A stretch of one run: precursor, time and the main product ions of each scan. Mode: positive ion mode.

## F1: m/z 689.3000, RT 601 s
       m/z    rel_int
  147.1174         22
  198.9931         73
  200.9900        163
  239.0476         29
  245.0954         20
  331.0871         45
  332.0913         48
  333.0847        178
  387.1507        110
  388.1541        159
  389.1479        520
  520.1175         31
  521.1097        132
  575.1763         52
  576.1786        214
  577.1730        749
  631.2350         28
  632.2416        266
  633.2363        999
  689.3001        261

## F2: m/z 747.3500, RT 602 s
       m/z    rel_int
  443.9708         38
  515.8762         23
  598.2860         34
  617.3483         34
  618.3155         48
  625.1197         25
  655.2744         24
  681.1017         21
  687.3525        185
  688.3734        398
  689.4027        999
  690.5986         35
  704.3502         29
  712.8457         21
  715.4295         30
  729.6285        119
  730.6559         58
  739.2057         87

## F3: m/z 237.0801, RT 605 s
       m/z    rel_int
  104.1139        140
  113.1528         26
  137.0718         47
  149.1662         60
  160.1820         22
  163.0423         43
  167.1914         38
  175.2075         52
  177.0804        133
  179.1718        232
  181.1964         77
  191.2157        115
  193.2007         30
  195.1452        120
  219.2331        999

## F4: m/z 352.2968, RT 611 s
       m/z    rel_int
  114.0519        999
  141.1195         45
  142.1824         28
  334.2563         39

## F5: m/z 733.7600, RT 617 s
       m/z    rel_int
  419.1816         34
  433.1927         33
  478.6866         21
  716.0097        153
  716.7686        999

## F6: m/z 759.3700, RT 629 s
       m/z    rel_int
  374.1277        120
  375.1821         33
  505.2241        411
  506.2246        145
  665.6766         27
  683.5959         35
  685.2054         25
  691.2246         26
  699.3822         76
  701.3883        999
  702.5113         38
  703.4441         29
  721.0692         21
  740.6627         35
  741.5528         88

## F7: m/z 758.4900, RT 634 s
       m/z    rel_int
  374.1450        288
  407.3061         35
  429.1589         29
  503.1982         28
  505.2288        999
  540.3975         29
  673.3704         35
  697.7928         31
  698.8049        176
  699.9872        200
  701.1104         82
  702.4866         41
  714.9898         28
  720.0994         29
  723.0084         29
  723.6507         21
  740.5682         84
  741.5653         90

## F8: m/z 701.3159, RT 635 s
       m/z    rel_int
  311.2755         25
  313.3180         23
  387.1508         32
  589.2226         39
  643.4795         20
  645.2840        999
  673.3198         24
  683.4753        266
  684.5722         86

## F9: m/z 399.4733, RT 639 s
       m/z    rel_int
  115.0978         95
  123.0542         32
  181.1855         34
  195.1625         47
  199.1393        162
  209.0580         31
  225.1041         34
  239.1946         36
  251.2013         44
  255.1470        120
  267.0981         84
  269.2263         41
  281.2383         54
  295.2360         36
  296.3682         34
  299.1556        999
  311.1665        138
  325.0695         41
  339.1703        112
  341.2406         48
  343.3592         34
  353.3897        100
  363.4054         45
  367.3370         31
  371.2897         37
  376.3754        175
  381.2038        356
  382.1517         73

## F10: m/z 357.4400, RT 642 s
       m/z    rel_int
  113.1326        132
  123.1435         69
  137.1681         89
  153.1007         75
  169.0779         87
  193.1331        146
  195.1578         73
  197.1537        100
  209.1642        370
  219.2286        115
  225.0879        179
  239.1934         67
  241.0637        157
  251.0084         89
  253.1851         64
  255.2224        140
  265.3206         61
  269.1248        240
  281.1636         68
  283.1455        209
  297.2255        302
  299.2523        112
  311.3607        122
  315.2411        149
  321.2211        296
  328.6929         63
  339.2950        999
  340.2563         94

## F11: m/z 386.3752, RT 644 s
       m/z    rel_int
   91.0448         72
  105.1040         68
  117.0740         60
  119.1025         65
  120.0921         76
  131.1633         56
  134.0641         50
  145.1400         89
  146.1330         76
  169.2143         61
  171.1582         57
  174.2167         75
  180.9752         58
  183.1194         53
  198.1085         51
  202.2501         64
  226.2521         64
  227.2335         65
  254.0159         62
  326.3817        121
  327.2373         83
  328.2249         78
  329.1202         69
  331.1059        157
  351.3215         93
  367.7678         61
  369.2993        999
  370.1800         65

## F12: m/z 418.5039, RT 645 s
       m/z    rel_int
  357.4414        155
  375.4515         50
  376.4576        999
  377.4609        225

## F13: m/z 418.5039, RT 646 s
       m/z    rel_int
   99.0809         21
  123.0732         25
  137.1457         30
  213.1798         20
  261.3055         29
  271.1239         24
  291.3190         20
  303.1230         40
  306.7157         33
  313.2925         22
  330.1386         38
  341.1976         38
  343.3210         27
  361.2296         33
  363.3575         26
  372.4500         21
  373.2280         32
  374.6766         25
  376.3726        999
  377.4590        447
  383.0514        178
  386.2206         34
  390.4555         32
  400.2715        200
  401.2136        558
  402.2917         35
  413.7868         22

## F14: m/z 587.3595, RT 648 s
       m/z    rel_int
  211.0965         36
  239.0967         36
  269.0764         42
  325.1746         39
  355.3621         43
  359.3485         50
  397.1636         40
  455.3616         41
  457.2921         73
  483.2878         37
  499.3878         72
  501.3638         35
  502.3730         36
  509.5684         49
  511.3904         91
  524.3759         56
  526.6803         53
  527.3428        102
  528.4494         66
  529.3083        999
  541.3781         42
  543.2256         47
  551.3311         62
  555.4403         39
  557.2817         32
  568.5443        139
  569.4398        468
  570.4180         88

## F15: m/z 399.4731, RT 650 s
       m/z    rel_int
  104.0708        113
  115.0728         89
  128.0823         49
  146.0931        999
  147.0967        183
  199.0741         40
  213.0558         53
  267.1214         28

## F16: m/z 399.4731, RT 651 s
       m/z    rel_int
  115.1233        101
  146.1336        186
  147.1523         78
  171.1252         36
  181.1165         43
  182.9890         37
  189.0329        103
  195.1390         46
  199.0790        131
  209.1101         71
  239.1790         37
  245.1659         38
  255.1708         97
  267.1698        115
  269.1883         65
  273.1027         50
  299.1649        999
  311.2916        498
  325.3107         37
  339.1604        159
  340.3590         40
  341.2150         49
  353.3221         57
  357.3518         35
  358.3526        182
  363.3064         59
  381.2263        297
  382.2913         75

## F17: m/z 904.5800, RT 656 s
       m/z    rel_int
  297.2098         31
  341.2345         32
  385.3137         29
  524.4009         59
  573.4177         25
  620.4377         25
  630.3302         54
  635.6126         45
  686.4060         22
  754.7617         29
  770.5427         22
  782.5864         32
  800.4764        540
  801.5627         51
  816.8284         29
  843.8036         23
  844.6683         51
  845.4847         26
  846.6254         48
  847.3448         36
  848.6929         22
  856.4698        434
  857.6714         83
  867.7726         35
  879.1477         30
  886.4851         90
  887.7141        999
  889.1160         37

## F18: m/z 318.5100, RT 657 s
       m/z    rel_int
  108.1448        999
  154.1650        340
  191.2274        708

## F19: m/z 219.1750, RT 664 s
       m/z    rel_int
   56.9500        134
  107.1270         69
  119.0826         23
  124.9617         65
  135.1249         66
  145.1848         31
  151.1327         32
  158.9989        574
  160.0658         37
  161.0119        267
  163.1108        231
  173.0641        196
  177.1756        307
  178.1083        154
  189.2105         66
  191.1792        362
  200.1422         28
  201.1879        999
  202.9941        209
  204.1707         38

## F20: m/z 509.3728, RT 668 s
       m/z    rel_int
  175.9485        488
  187.0245        208
  237.8827        209
  352.1353        219
  392.2020        229
  473.2377        275
  490.9503        999
  491.9461        293

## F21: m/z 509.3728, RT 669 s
       m/z    rel_int
  123.0026        117
  235.1192         86
  265.2197        130
  307.2607         86
  309.3041        100
  323.0550         94
  347.3437         81
  379.1428         95
  397.2092        220
  409.3490         86
  411.1118        107
  419.4544        102
  421.4010        124
  423.0499         95
  427.0823        114
  449.2329        863
  450.1460        109
  451.2570        334
  453.3197         94
  463.4583        128
  464.5355         82
  465.2312        143
  473.4314        173
  477.5387         81
  481.4032        117
  491.3040        999
  492.3688        122
  499.7034         99

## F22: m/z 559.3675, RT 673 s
       m/z    rel_int
  265.2539         22
  313.1061         43
  348.6871         20
  369.3108         25
  371.3214         27
  427.4109         31
  447.3522         28
  473.3429         36
  474.4030        130
  485.3993         21
  499.3160         88
  501.4127         71
  503.2483         63
  515.3223         27
  516.3519         26
  523.3525         23
  524.4703         21
  527.4481         28
  541.5398        999
  542.5828        407
  550.1324         36

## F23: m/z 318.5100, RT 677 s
       m/z    rel_int
  101.0267        123
  151.2004        127
  157.1841        213
  186.1997         96
  191.2429        417
  202.8518        100
  206.2097        187
  231.1181        170
  237.2001        131
  283.3294        224
  300.3698        599
  301.2450        999
  315.7071        282

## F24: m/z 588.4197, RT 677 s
       m/z    rel_int
  269.1105         93
  335.0369        398
  397.3842         95
  401.3673         90
  438.4569        117
  439.1047         89
  457.3341        125
  487.3792        117
  494.3773         94
  499.3471        174
  501.3416        570
  503.1330        194
  515.1973         97
  525.0539        111
  527.4183        133
  528.0975        179
  529.2105        176
  530.1672        256
  543.7332        129
  544.5370        108
  550.0893        126
  552.1600        203
  553.3329        284
  555.5954         88
  558.4578         89
  569.4084        428
  570.3255        506
  571.2873        999

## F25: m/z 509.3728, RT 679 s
       m/z    rel_int
  165.1653        132
  257.0758        771
  267.1562        159
  280.9133        145
  329.3797        267
  339.2637        141
  351.0822        205
  377.1505        150
  379.2076        137
  391.0820        141
  393.2153        222
  407.2644        153
  409.1936        160
  421.3430        233
  431.4505        142
  435.1545        359
  447.4157        287
  449.1749        864
  450.5419        291
  451.2681        631
  463.3640        281
  465.4883        224
  473.2878        365
  477.4845        472
  479.1959        193
  491.2068        999
  492.3206        598
  507.2669        149

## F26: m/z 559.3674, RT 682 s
       m/z    rel_int
  353.3035         22
  369.2718         23
  429.2107         25
  471.2553         26
  498.6543         31
  501.1604         35
  503.1773        999
  504.2656         45
  541.4147        127
  542.4284         78

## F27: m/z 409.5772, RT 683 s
       m/z    rel_int
  108.1340         63
  109.1084        999
  110.1218         24
  348.7863         53
  376.6547        440
  391.4150        167

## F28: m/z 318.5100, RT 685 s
       m/z    rel_int
   79.1140        133
   92.1284         70
  125.0894         88
  157.1143        402
  158.0791         62
  165.0969        134
  166.1797         78
  169.1145         74
  183.1637        116
  188.9179        120
  203.1844         92
  206.0165        101
  208.2544         65
  231.0292        102
  243.2611        218
  252.8051        123
  263.1721         61
  272.3030        180
  276.2810        141
  282.7723         80
  286.3588         61
  300.2794        336
  301.2040        999

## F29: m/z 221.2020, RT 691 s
       m/z    rel_int
   57.0479         31
   85.1155         34
   99.0977         33
  109.1279         56
  111.1157         42
  113.0747         43
  123.0266         48
  125.0561         46
  133.1387         98
  135.1400         36
  137.1798         29
  157.1161         34
  161.1481        257
  163.1302        178
  164.1552         64
  165.1141         98
  172.8342         56
  175.1971        236
  193.1887        205
  203.1219        999
  204.1593        132

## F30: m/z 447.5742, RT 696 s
       m/z    rel_int
  104.0710         88
  105.0775         32
  128.0825         82
  147.0995        999
  148.1030         60

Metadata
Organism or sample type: Homo sapiens
Mass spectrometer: LTQ Velos ETD
Study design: Cerebrospinal fluid from patients with undiagnosed diseases, their relatives and a reference population of people with no known metabolic disease was analysed by lipidomics and metabolomics. Each patient is compared against the reference population to find outlying metabolites and lipids.
Material: cerebrospinal fluid
Method: LC-MS/MS lipidomics, positive mode
Clinical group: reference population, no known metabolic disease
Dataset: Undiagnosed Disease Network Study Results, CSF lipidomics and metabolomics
